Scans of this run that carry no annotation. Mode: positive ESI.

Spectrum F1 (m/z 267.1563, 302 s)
[(81.0672,9); (91.0478,6); (97.1056,8); (104.1075,6); (115.0764,6); (123.0852,7); (133.0977,6); (137.0980,7); (139.1137,6); (145.0997,7); (146.1073,6); (149.1364,7); (158.0719,8); (165.0942,6); (186.1128,7); (187.1450,7); (189.1630,6); (200.1316,6); (209.1217,11); (210.8229,6); (221.1964,6); (223.1386,7); (233.1554,6); (233.1888,8); (249.1440,18); (249.1860,6); (251.1945,7); (267.1565,100)]

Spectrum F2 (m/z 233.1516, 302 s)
[(87.0433,60); (93.0697,28); (105.0144,27); (105.0694,36); (109.0641,26); (113.9616,39); (125.0934,34); (129.9877,28); (139.0762,30); (144.0456,38); (157.0737,26); (158.0594,28); (171.0840,32); (172.0950,69); (174.0691,32); (175.1172,25); (185.0892,37); (191.0598,33); (191.0791,73); (192.0311,30); (195.0818,44); (201.1002,38); (207.0556,30); (212.1065,30); (214.1293,31); (215.1400,33); (221.0765,30); (233.1523,100)]

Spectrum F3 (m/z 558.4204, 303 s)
[(104.1044,37); (117.0911,37); (125.0966,52); (127.0735,48); (131.0712,58); (135.0833,33); (175.1318,45); (185.0865,34); (190.1294,28); (197.1280,30); (224.1732,30); (227.1250,40); (233.1736,46); (241.1196,31); (276.1350,32); (291.2181,37); (293.2266,29); (296.1034,38); (425.2009,29); (485.3608,38); (498.2454,30); (503.3224,32); (540.3005,33); (541.3968,100); (542.3929,37); (543.3197,33); (556.3022,36); (558.4163,96)]

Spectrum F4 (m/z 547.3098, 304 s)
[(115.0772,41); (147.1158,45); (181.0597,39); (213.1155,94); (214.1176,42); (217.1089,39); (223.0945,61); (227.1259,70); (228.1404,39); (255.1067,41); (261.2310,40); (329.1835,46); (341.1977,82); (349.2121,39); (369.1956,54); (371.1969,40); (373.2224,55); (387.2387,43); (388.2362,53); (391.2428,40); (403.2093,42); (415.2389,54); (511.2904,100); (529.2965,83); (530.3073,60); (545.2426,47); (545.3046,69); (545.3488,64)]

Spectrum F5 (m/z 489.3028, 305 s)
[(125.0601,5); (144.0647,3); (147.1159,3); (163.0748,3); (176.1474,3); (197.1287,3); (203.1777,4); (224.0958,3); (226.1032,3); (227.1297,3); (241.1163,3); (243.1731,4); (260.1430,3); (269.1367,4); (299.2349,3); (301.0983,3); (346.1863,3); (357.2462,3); (413.1614,3); (429.2623,3); (469.2951,3); (470.2258,3); (471.2605,3); (472.2973,5); (482.3434,3); (487.2655,6); (487.3387,5); (489.3040,100)]

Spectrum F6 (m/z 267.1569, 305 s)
[(101.0573,12); (107.0871,13); (109.1032,22); (110.1005,12); (111.0475,12); (113.0945,12); (119.0885,14); (121.1017,12); (122.0987,12); (126.1005,12); (131.0864,12); (135.1157,21); (147.1038,15); (149.1338,11); (153.0866,11); (163.1484,13); (167.1055,22); (173.1000,13); (191.0681,11); (202.0995,12); (207.1443,25); (209.1184,14); (228.1195,11); (246.0356,12); (249.1464,12); (249.1867,13); (251.1616,18); (267.1562,100)]

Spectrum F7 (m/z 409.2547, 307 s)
[(85.0658,7); (114.0927,9); (116.0703,7); (119.0882,7); (121.1008,6); (127.1116,7); (144.0862,8); (179.0713,8); (183.1147,7); (187.1136,7); (190.1185,7); (206.1326,6); (207.1357,12); (209.1549,6); (237.2470,7); (239.0940,6); (239.1309,6); (252.1318,7); (254.2005,6); (291.0892,6); (293.2062,6); (306.6884,7); (391.2095,6); (391.2739,6); (393.2617,7); (407.1691,9); (407.2391,10); (409.2549,100)]

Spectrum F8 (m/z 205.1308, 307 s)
[(85.0640,23); (88.0491,26); (98.1113,21); (107.0821,23); (109.0662,24); (109.1015,13); (115.0444,29); (118.0880,24); (124.9823,24); (127.1138,18); (134.0650,28); (137.1044,21); (143.0975,22); (144.0671,29); (145.1021,21); (149.0164,51); (165.1275,14); (176.0823,23); (178.1191,43); (183.0878,26); (184.0710,22); (187.0309,17); (188.1554,17); (189.1111,28); (193.0021,19); (202.1051,26); (205.1330,100)]

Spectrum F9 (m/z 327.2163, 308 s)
[(93.0665,61); (95.0827,46); (113.0254,43); (125.0964,62); (135.0797,81); (149.1337,45); (157.1026,64); (160.1205,42); (169.0947,42); (187.1313,42); (189.1093,54); (193.0876,43); (193.1226,47); (194.1027,44); (211.0913,44); (249.1549,56); (249.1888,44); (255.1903,43); (289.1805,60); (291.1959,71); (292.1978,100); (293.2087,90); (309.1986,72); (309.3293,44); (316.7049,50); (325.2013,53); (325.2314,66); (327.2208,75)]

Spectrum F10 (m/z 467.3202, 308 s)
[(91.0534,17); (101.0590,100); (102.0590,18); (117.0747,15); (133.0742,15); (151.1091,16); (159.1033,20); (161.0980,14); (165.0737,15); (171.1117,27); (173.0921,17); (175.1339,18); (206.1596,15); (207.1441,14); (217.1009,19); (217.1448,14); (225.1194,16); (242.1313,14); (267.1699,15); (342.7050,14); (382.6551,14); (387.2773,15); (405.2418,15); (409.1712,20); (432.3263,17); (451.2990,17); (465.2426,39); (467.3236,19)]

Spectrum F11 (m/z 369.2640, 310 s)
[(99.0410,39); (109.0991,45); (125.0982,66); (135.1183,29); (139.0794,28); (140.1120,27); (149.1327,34); (173.1154,41); (177.1216,28); (195.1348,35); (227.1303,29); (229.1411,51); (230.1504,40); (259.2124,30); (269.1764,50); (277.2128,94); (278.2225,38); (279.2226,31); (287.2118,32); (291.1741,27); (297.2335,27); (302.2102,29); (351.2058,34); (351.2496,95); (352.2521,65); (367.2038,52); (367.2478,41); (369.2603,100)]

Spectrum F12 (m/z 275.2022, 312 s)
[(79.0536,26); (97.1057,38); (99.0450,33); (107.0843,35); (109.0981,47); (119.0839,34); (121.0685,40); (121.1013,28); (125.0980,29); (133.0932,28); (135.1152,30); (137.1371,27); (147.1170,33); (149.1338,27); (161.0946,33); (166.1356,30); (175.1121,33); (175.1410,27); (187.1125,42); (199.0167,32); (202.1250,30); (211.2083,62); (221.1958,26); (233.1525,27); (254.0961,27); (258.1590,29); (271.1104,27); (275.1981,100)]

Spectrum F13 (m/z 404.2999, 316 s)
[(93.0698,47); (129.0534,36); (149.0961,69); (149.1358,55); (155.0621,36); (156.1483,37); (167.1057,79); (195.1514,37); (209.0286,41); (209.1178,86); (229.1469,100); (233.1122,42); (233.1521,37); (234.1646,42); (239.1470,37); (241.0749,36); (269.1718,66); (277.1405,36); (277.2107,52); (279.2195,37); (283.1766,49); (302.1690,45); (310.2291,36); (330.1334,38); (340.7357,38); (351.2534,55); (389.2719,55); (402.1661,38)]

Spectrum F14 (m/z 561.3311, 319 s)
[(82.0764,25); (113.0996,30); (135.1181,27); (183.1015,29); (189.1101,25); (191.1036,30); (195.1181,24); (227.1391,43); (273.1899,24); (293.2137,30); (333.2014,50); (335.2138,33); (335.2680,25); (348.1927,27); (361.2035,37); (373.2070,30); (381.2377,24); (385.2424,25); (387.2296,26); (400.3082,29); (400.3401,31); (419.2415,24); (507.3442,26); (544.3483,57); (545.3452,32); (559.2769,29); (559.3248,41); (561.3379,100)]

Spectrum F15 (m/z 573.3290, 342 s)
[(100.0884,41); (105.0694,61); (119.0839,44); (123.1193,40); (128.1132,42); (129.0555,33); (151.1190,61); (189.1056,39); (209.1549,34); (213.1102,71); (227.1257,100); (228.1346,52); (274.1828,33); (331.1794,40); (335.2188,78); (383.2122,37); (385.2207,80); (387.2385,34); (397.2213,45); (413.2262,34); (537.3386,42); (541.3312,34); (555.3182,61); (556.3130,36); (570.3881,34); (571.2706,43); (571.3406,41); (573.3367,99)]

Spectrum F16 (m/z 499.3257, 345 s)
[(97.0665,42); (97.0998,40); (101.0585,30); (104.0469,26); (109.0992,35); (121.1013,24); (123.1224,26); (135.1191,29); (179.1097,31); (201.0749,32); (206.1241,24); (207.1451,25); (228.1316,25); (264.2438,24); (267.1470,36); (279.1064,25); (291.1165,25); (295.2296,39); (317.2206,33); (337.2738,56); (369.2380,24); (401.2710,41); (423.2480,24); (437.1849,32); (480.3460,27); (481.3096,29); (497.2953,40); (499.3237,100)]

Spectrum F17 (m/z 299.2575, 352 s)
[(95.0810,48); (99.0787,50); (111.1173,62); (112.0724,45); (113.0955,48); (123.1133,45); (124.1194,45); (126.1342,43); (133.1002,46); (141.1286,48); (142.0817,51); (155.1415,59); (157.1063,61); (166.9543,47); (168.1174,68); (173.1108,45); (175.1532,47); (198.1501,45); (234.1830,45); (239.2358,43); (245.2360,49); (253.2498,44); (257.2462,75); (263.2020,60); (278.1743,48); (280.2285,53); (281.2080,79); (281.2431,100)]

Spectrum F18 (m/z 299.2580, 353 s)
[(82.0783,28); (93.0718,23); (95.0870,20); (97.1018,21); (107.0927,24); (110.0695,25); (111.0834,21); (125.1341,27); (126.1030,20); (133.1072,21); (137.1304,34); (139.1210,29); (142.1386,24); (149.1391,20); (161.0925,21); (169.1578,20); (223.1361,21); (235.2034,20); (239.2343,21); (241.1060,24); (263.2411,41); (275.2575,45); (277.1308,21); (279.2346,35); (280.1440,20); (281.2165,33); (281.2482,48); (299.2549,100)]

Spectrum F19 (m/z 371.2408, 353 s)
[(97.0667,4); (97.1019,5); (99.0807,4); (101.0615,4); (109.0623,4); (111.1183,4); (149.1306,4); (151.1104,4); (155.1093,5); (167.0751,4); (179.1419,10); (184.1388,4); (239.1744,4); (249.0953,4); (249.1800,4); (254.1852,4); (257.1924,5); (269.1780,8); (277.2163,6); (278.2141,4); (293.2151,5); (313.2430,4); (317.2473,5); (337.2150,4); (351.2536,13); (352.2573,6); (353.2597,6); (371.2390,100)]

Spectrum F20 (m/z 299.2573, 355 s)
[(83.0872,90); (95.0863,37); (96.0878,37); (97.1008,56); (99.0767,71); (109.1011,56); (121.0992,39); (124.1218,39); (133.1048,39); (141.0975,40); (141.1325,42); (147.1209,43); (152.1106,36); (159.1236,51); (165.1288,41); (181.0868,41); (182.1263,50); (189.1250,39); (211.1697,79); (225.1807,39); (229.1087,41); (239.2375,42); (253.2587,45); (257.2505,38); (263.1566,56); (279.2330,52); (280.2403,100); (299.2561,48)]

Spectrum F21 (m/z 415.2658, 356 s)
[(107.0873,11); (114.0933,13); (126.0559,7); (137.1312,8); (163.0800,7); (175.1316,8); (183.1256,8); (189.0210,7); (190.1707,7); (201.0665,8); (207.1387,7); (209.1176,8); (237.1828,8); (242.1069,7); (257.1060,8); (273.0648,8); (274.1829,8); (310.2079,7); (311.0979,8); (337.2233,8); (378.3047,8); (385.8784,8); (396.3096,10); (397.2606,8); (398.3142,12); (413.3369,11); (413.7599,10); (415.2657,100)]

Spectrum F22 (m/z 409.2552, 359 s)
[(97.0998,33); (107.0780,30); (125.1001,56); (131.0871,30); (149.0998,30); (151.0384,29); (156.0370,41); (179.1389,29); (180.0448,34); (181.1187,29); (183.1336,30); (184.0728,30); (193.1171,31); (226.9980,28); (240.1299,33); (267.1578,34); (269.1339,29); (282.1703,30); (293.1920,30); (319.2363,30); (321.1683,100); (349.2503,32); (358.7433,30); (363.2589,30); (391.2391,60); (392.2536,39); (392.2610,32); (407.2126,30)]

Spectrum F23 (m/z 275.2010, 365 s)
[(83.0844,20); (89.0556,17); (91.0542,19); (107.0513,18); (107.0904,23); (109.1023,22); (121.0991,39); (131.0825,17); (132.0631,17); (133.1000,17); (145.1070,20); (148.1207,17); (161.0981,19); (167.1482,18); (172.0945,18); (181.1589,17); (188.1364,19); (208.1212,21); (220.1732,16); (229.0874,17); (231.2046,17); (238.2228,18); (244.0875,18); (255.2000,21); (257.1968,19); (258.1717,19); (259.1955,18); (275.2037,100)]

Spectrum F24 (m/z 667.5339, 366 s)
[(117.0921,15); (125.1003,17); (127.0759,14); (129.0534,18); (145.1219,100); (146.1253,20); (164.0895,14); (188.1120,14); (189.1138,16); (193.1542,13); (194.1640,13); (205.1990,14); (211.1445,21); (213.1615,15); (218.1368,18); (244.1467,13); (247.1879,13); (278.1702,14); (299.1982,14); (334.1550,14); (353.1252,15); (357.1489,26); (557.3481,16); (578.3528,18); (593.3539,13); (664.4296,43); (665.4161,18); (667.5345,15)]

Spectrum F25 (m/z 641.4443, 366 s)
[(91.0515,21); (99.0850,19); (101.0588,100); (117.0929,18); (125.0946,21); (139.1514,17); (159.0994,21); (177.1166,20); (199.1386,21); (217.1443,38); (233.1921,17); (269.1569,19); (269.1823,17); (297.1754,21); (309.1847,23); (315.2072,17); (327.1913,19); (331.1887,21); (333.2036,27); (345.2079,20); (413.3292,27); (423.3301,19); (450.3180,18); (467.3282,19); (469.3271,19); (483.3878,21); (488.7456,18); (639.4312,19)]

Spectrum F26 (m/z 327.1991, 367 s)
[(92.0599,15); (95.0558,18); (105.0675,22); (125.0936,20); (127.0916,16); (129.0941,20); (139.0740,15); (149.0490,16); (168.0605,17); (176.0699,17); (177.1146,16); (178.0781,16); (194.0726,15); (223.0746,60); (251.0678,35); (253.0769,16); (267.1670,20); (270.2307,19); (276.2080,16); (279.1004,41); (280.1036,44); (289.2552,21); (293.2076,31); (307.2647,21); (308.2614,35); (309.2672,19); (325.2703,19); (327.2015,100)]

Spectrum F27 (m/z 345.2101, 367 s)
[(91.0526,40); (95.0868,13); (105.0736,14); (107.0535,15); (113.1356,21); (121.1042,16); (123.1203,14); (147.1136,15); (151.0141,13); (159.1261,18); (161.0731,19); (163.0739,14); (175.1438,14); (176.1687,21); (185.0273,14); (185.1625,15); (189.0621,15); (189.0839,13); (195.1265,15); (217.1921,13); (218.1278,14); (254.0899,14); (288.2643,15); (325.2355,25); (327.1421,15); (327.2005,72); (343.2137,24); (345.2070,100)]

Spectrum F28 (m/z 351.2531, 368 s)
[(83.0501,20); (99.0767,20); (121.0707,30); (122.0769,20); (129.0511,19); (135.1123,21); (137.1325,45); (146.1074,21); (149.0320,23); (151.0995,19); (153.0905,20); (157.1013,20); (205.1308,19); (205.1607,19); (207.0787,27); (213.1620,20); (223.0557,20); (243.2312,23); (265.1954,23); (271.1464,53); (277.2249,31); (288.0921,20); (291.2563,21); (293.2065,21); (332.2607,20); (335.2076,21); (336.2990,21); (351.2563,100)]

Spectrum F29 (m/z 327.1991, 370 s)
[(91.0536,42); (110.0964,28); (119.0883,30); (123.1161,25); (124.1183,26); (127.1049,26); (143.1071,27); (151.0800,26); (161.0124,26); (167.0879,36); (175.0753,25); (191.1397,32); (195.0831,33); (198.1091,26); (205.1464,27); (207.1473,25); (222.1272,27); (223.0675,28); (251.0681,60); (252.0720,38); (274.1928,26); (279.2283,45); (280.2387,36); (290.2184,28); (307.2579,38); (309.1990,27); (317.1867,27); (327.2030,100)]

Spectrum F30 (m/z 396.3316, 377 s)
[(85.0989,5); (89.0586,14); (90.0613,3); (91.0592,3); (99.1167,3); (127.0713,4); (133.0855,29); (135.1168,3); (142.1716,3); (147.1183,4); (151.1006,3); (177.1107,11); (184.0765,3); (185.1884,4); (195.0291,3); (229.2182,7); (239.1505,12); (240.1435,4); (273.2442,4); (292.2426,3); (299.1594,6); (307.2980,5); (308.1559,3); (379.2399,5); (379.3060,100); (380.3092,21); (394.2656,5); (396.3311,12)]

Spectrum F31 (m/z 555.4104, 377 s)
[(85.1025,19); (89.0596,76); (95.0841,22); (117.0908,30); (121.1035,28); (133.0879,39); (134.0879,24); (141.1604,22); (149.0610,20); (168.0991,19); (177.1095,44); (209.1490,21); (215.1430,29); (221.1348,39); (229.2140,24); (243.2093,26); (245.1353,26); (245.2287,24); (273.2421,62); (279.2349,19); (311.2253,21); (381.2272,21); (381.2801,20); (415.2509,29); (471.3778,22); (521.4299,40); (540.4409,26); (555.4160,100)]

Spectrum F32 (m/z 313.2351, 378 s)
[(83.0836,4); (107.0829,5); (109.1027,8); (123.0805,4); (127.1129,4); (134.1135,5); (135.1179,5); (147.0003,4); (149.0587,4); (149.1325,4); (155.1057,9); (173.1151,7); (185.1300,4); (189.1468,4); (193.1597,4); (195.1420,4); (197.1310,5); (211.1292,6); (232.2307,4); (263.9892,4); (271.2283,4); (275.1959,4); (277.2149,7); (287.2053,4); (293.2112,6); (295.2302,8); (311.2295,4); (313.2347,100)]

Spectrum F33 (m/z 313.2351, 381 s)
[(85.0640,6); (91.0592,7); (95.0814,8); (109.0993,14); (123.0827,6); (126.1251,7); (127.0690,7); (127.1116,8); (135.0844,7); (141.0573,6); (141.1292,7); (147.1087,6); (151.1124,11); (155.1053,12); (156.1507,7); (213.1443,7); (221.1948,7); (237.2226,7); (252.1540,6); (277.2116,16); (278.2435,7); (281.1327,8); (293.2148,9); (295.1908,7); (295.2237,8); (301.1812,7); (311.3016,7); (313.2344,100)]

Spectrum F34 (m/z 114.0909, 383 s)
[(96.0801,13); (114.0909,100)]

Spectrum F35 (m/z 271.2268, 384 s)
[(81.0691,45); (95.0863,41); (97.1019,64); (109.0996,64); (114.0934,41); (121.1014,64); (123.1161,72); (124.1216,41); (125.1332,41); (137.0945,33); (145.1024,37); (147.1143,32); (149.1268,32); (151.1129,52); (151.1454,85); (155.1068,35); (161.1286,36); (173.1422,35); (182.1613,34); (188.1475,34); (213.1650,39); (217.1942,34); (218.1954,35); (235.2064,70); (236.1982,32); (252.2007,37); (253.2120,100); (255.1654,32)]

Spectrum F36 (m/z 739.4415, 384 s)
[(166.0897,6); (183.1031,6); (220.9725,7); (247.0849,5); (277.2157,14); (284.3334,4); (317.2076,100); (318.2122,23); (319.2038,5); (333.1020,5); (334.0991,5); (367.2456,5); (371.1625,5); (443.2503,6); (445.2237,19); (446.2493,5); (448.2572,5); (467.2076,6); (497.2920,5); (639.4058,10); (703.4050,6); (724.4167,6); (735.4114,7); (736.4474,5); (737.3476,6); (737.4328,5); (739.4339,5); (739.4483,4)]

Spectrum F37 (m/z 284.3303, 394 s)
[(83.0827,7); (93.0691,9); (99.0806,8); (107.0854,7); (109.0995,6); (111.1147,6); (121.0117,7); (121.0992,8); (123.0850,6); (129.0556,6); (133.1024,7); (149.0903,6); (151.0239,7); (161.1311,7); (165.1302,7); (167.1414,7); (169.0361,8); (173.0583,7); (223.1299,6); (231.2152,7); (239.1446,6); (243.1971,7); (248.2141,7); (259.1183,13); (267.1902,7); (267.2358,6); (268.1530,6); (284.3299,100)]

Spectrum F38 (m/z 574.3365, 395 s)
[(89.0598,3); (111.0860,4); (121.0619,4); (149.0229,70); (150.0256,9); (151.0303,5); (165.0892,5); (177.1085,6); (205.0856,52); (206.0889,7); (217.0524,4); (243.8143,4); (263.2370,4); (279.0532,5); (279.1595,100); (280.1613,15); (281.1779,4); (293.2087,11); (297.0631,4); (301.1406,29); (302.1478,5); (307.1333,4); (437.2061,18); (437.7052,4); (534.3439,4); (571.8638,4); (572.4202,6); (574.3448,6)]

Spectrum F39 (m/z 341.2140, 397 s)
[(91.0549,7); (101.0614,5); (111.1169,4); (123.0828,5); (127.1140,5); (147.0799,5); (147.1450,5); (159.0169,5); (163.0547,4); (165.0459,4); (171.0062,4); (183.1364,4); (195.0820,4); (223.1626,4); (225.2254,4); (259.2431,6); (301.1403,100); (301.1937,4); (302.1433,18); (303.1616,4); (307.1345,5); (321.2374,5); (321.2765,9); (323.2602,8); (324.2520,7); (326.2672,6); (329.6748,5); (341.2153,24)]

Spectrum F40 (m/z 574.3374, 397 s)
[(95.0841,10); (133.0849,10); (149.0223,98); (150.0269,22); (171.1008,8); (177.1116,9); (199.1274,8); (205.0863,62); (206.0893,15); (227.1243,19); (245.1458,8); (261.0436,9); (279.1597,100); (280.1607,22); (293.2067,17); (297.2434,10); (301.1397,28); (343.1694,8); (353.1252,9); (371.2338,10); (383.2767,8); (437.2058,20); (437.7073,12); (447.2634,8); (541.3495,8); (557.3404,8); (571.3581,10); (574.3372,11)]

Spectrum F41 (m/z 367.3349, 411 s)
[(95.0847,23); (97.1057,21); (99.0766,22); (101.0614,24); (123.1136,21); (130.0784,21); (132.0919,23); (135.0815,21); (139.0763,21); (146.1074,23); (158.1120,21); (159.1202,38); (161.1268,40); (165.0918,25); (177.1071,26); (205.2033,22); (227.1658,21); (239.1802,33); (242.1935,21); (247.2503,45); (283.0728,20); (288.2878,21); (305.2523,21); (319.2578,20); (349.2716,21); (365.2694,21); (365.3105,22); (367.3325,100)]

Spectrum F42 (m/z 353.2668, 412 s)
[(89.0594,56); (107.0493,38); (109.1043,52); (121.0641,39); (122.0680,46); (137.1348,76); (139.0809,42); (147.0816,39); (174.1689,38); (175.1463,38); (181.0894,48); (198.1259,46); (204.1169,45); (227.1284,79); (239.1679,51); (261.2264,100); (291.2285,39); (308.1805,39); (317.2376,39); (317.2874,41); (321.2323,46); (332.1917,41); (335.2133,57); (335.2798,45); (337.2854,40); (342.2154,51); (351.2055,76); (353.2654,73)]

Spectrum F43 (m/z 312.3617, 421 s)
[(95.0852,8); (99.0767,3); (111.1147,3); (123.1214,4); (131.0849,3); (141.1211,3); (143.1063,3); (149.0247,5); (153.0904,3); (159.1210,4); (163.1054,3); (163.1461,3); (167.1366,3); (168.1533,3); (171.0888,3); (183.1741,3); (189.1167,3); (193.1569,3); (197.1516,7); (220.1702,3); (237.2219,4); (245.1853,4); (256.2716,3); (259.2015,3); (266.2583,6); (293.2495,4); (294.2487,3); (312.3634,100)]

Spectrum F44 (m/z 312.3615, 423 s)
[(76.0385,7); (109.0683,4); (109.0979,6); (115.1148,5); (122.1097,4); (123.1157,4); (127.1120,4); (137.0975,4); (137.1371,4); (141.1281,4); (149.0197,5); (176.0762,4); (177.1303,4); (196.1412,4); (197.1504,6); (197.1839,4); (198.1566,4); (203.1842,4); (234.1583,4); (239.2240,4); (265.3020,4); (275.2397,4); (286.2086,5); (293.2128,10); (293.2431,5); (294.2512,4); (297.1957,5); (312.3631,100)]

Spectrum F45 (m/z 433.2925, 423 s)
[(95.0871,2); (107.0861,2); (123.0849,2); (124.0728,2); (125.0557,2); (149.1325,4); (161.1350,2); (163.1522,3); (179.1085,2); (194.1252,2); (219.2036,2); (247.1534,3); (251.2142,2); (327.2462,2); (333.1672,2); (391.3416,2); (395.2666,4); (395.3554,3); (397.3438,3); (413.3330,3); (413.3812,5); (414.3855,2); (415.3552,3); (416.3643,2); (430.3185,3); (431.2712,3); (431.3217,3); (433.2924,100)]

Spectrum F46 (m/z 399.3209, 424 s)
[(81.0744,37); (97.0646,35); (101.0634,39); (109.1023,78); (123.1158,54); (135.1173,48); (147.1199,39); (149.1386,66); (167.1828,37); (191.1830,100); (195.0986,46); (195.1351,61); (199.0736,39); (201.0525,33); (203.1803,79); (205.1948,32); (207.1357,32); (255.2510,34); (263.2390,36); (288.1123,34); (339.2457,43); (364.3183,32); (380.3080,36); (382.3497,32); (392.3058,34); (397.1957,39); (397.2740,42); (397.3303,45)]

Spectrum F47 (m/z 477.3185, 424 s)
[(89.0623,5); (95.0899,5); (131.0871,4); (147.1158,6); (163.1395,6); (187.1469,4); (189.1599,4); (191.1778,4); (209.1918,11); (319.2685,4); (374.2594,4); (395.3278,5); (425.3431,5); (431.2784,6); (440.3513,6); (441.3689,5); (443.3765,7); (444.3514,8); (457.2907,4); (457.3507,4); (459.3002,7); (460.3361,4); (468.2409,4); (474.3511,6); (475.3065,12); (475.3623,8); (475.8083,5); (477.3199,100)]

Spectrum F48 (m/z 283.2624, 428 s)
[(83.0835,56); (93.0716,47); (97.1021,48); (111.0517,61); (111.1145,46); (121.1027,100); (123.1201,58); (126.1139,66); (128.0750,52); (129.1052,51); (135.1176,89); (139.1184,56); (153.1346,57); (156.1109,51); (157.1235,64); (167.1133,57); (167.1390,52); (177.1592,47); (201.1538,50); (207.2101,52); (219.1417,48); (223.0644,58); (223.2099,48); (247.2401,79); (261.1670,59); (267.1607,48); (267.2094,76); (283.2609,58)]

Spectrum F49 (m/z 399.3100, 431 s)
[(85.1043,6); (98.9856,7); (99.0825,7); (101.0993,7); (107.0862,6); (115.0722,7); (121.1078,6); (161.1392,6); (183.1335,6); (221.2213,6); (233.2313,6); (239.1882,6); (239.2477,9); (245.2224,6); (253.2189,7); (273.2552,6); (299.1627,6); (311.2450,7); (313.2192,6); (347.2320,6); (353.3452,7); (361.3272,6); (365.3326,6); (381.3069,6); (382.3637,6); (397.2964,12); (397.3435,8); (399.3085,100)]

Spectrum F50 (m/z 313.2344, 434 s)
[(83.0880,9); (97.1012,23); (99.0826,10); (99.1122,11); (147.0412,11); (149.1338,10); (151.1117,9); (153.0928,12); (155.1759,9); (159.1129,9); (165.1301,10); (165.1633,9); (189.0893,10); (209.1952,10); (229.2109,9); (245.7925,11); (250.1817,17); (259.2461,9); (273.0221,9); (275.2241,10); (277.2694,11); (293.2914,9); (294.2114,9); (294.2455,10); (295.2318,9); (295.2659,13); (297.2678,9); (313.2344,100)]

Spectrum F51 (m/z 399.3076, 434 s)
[(81.0682,5); (107.0848,13); (109.1031,7); (111.0790,5); (122.1097,6); (125.1291,5); (127.0690,6); (133.0588,5); (133.1036,11); (147.1256,5); (151.1533,6); (155.1076,7); (175.1569,6); (179.1070,6); (183.1105,5); (202.0882,5); (257.2175,5); (263.2370,5); (279.2357,5); (285.2477,5); (311.2838,5); (352.3483,5); (379.3025,5); (381.8004,5); (384.3257,5); (397.2921,5); (397.3450,10); (399.3069,100)]

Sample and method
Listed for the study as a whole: Homo sapiens, environmental samples
MS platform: maXis
Preparation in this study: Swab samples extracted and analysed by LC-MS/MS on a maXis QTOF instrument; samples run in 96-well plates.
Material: house wall surface
Data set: Amazon skin and environmental samples
